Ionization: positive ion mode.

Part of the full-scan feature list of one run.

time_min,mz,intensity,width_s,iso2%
1.64,333.995,1.3e2,11,-
1.64,318.032,1.3e2,11,-
1.64,280.079,1.3e2,7,-
1.64,415.958,3.9e1,5,-
1.64,287.962,3.4e1,9,-
1.65,693.029,3.5e1,6,-
1.65,302.058,2.9e1,6,-
1.66,304.035,8.0e1,10,-
1.66,130.047,5.3e1,15,-
1.70,228.006,3.2e1,5,-
1.71,228.961,7.9e1,5,-
1.71,211.960,6.7e1,7,-
1.71,326.961,5.9e1,5,-
1.73,256.958,4.1e1,5,-
1.77,145.928,3.0e1,16,-
1.78,186.958,4.5e1,5,-
1.82,128.950,5.2e1,8,-
1.85,309.017,5.6e1,4,-
1.85,145.046,3.2e1,4,-
1.85,127.038,2.8e1,4,-
1.86,470.100,1.1e2,3,-
1.86,186.953,3.6e1,6,-
1.86,256.991,3.0e1,4,-
1.88,613.153,6.0e1,5,-
1.89,484.107,8.0e1,4,-
1.89,308.077,5.9e1,7,-
1.89,182.077,1.1e2,4,-
1.89,165.052,7.4e1,3,-
1.89,128.948,6.6e1,22,-
1.89,613.144,6.3e1,5,-
1.89,136.073,5.0e1,3,-
1.90,113.021,4.1e1,4,-
1.95,300.098,3.3e1,3,-
1.99,176.033,3.1e1,2,-
2.02,412.148,4.8e1,4,-
2.02,143.035,3.0e1,4,-
2.05,152.056,3.4e1,4,-
2.08,186.955,4.2e1,9,-
2.09,158.959,1.4e2,30,-
2.10,158.000,9.1e1,27,-
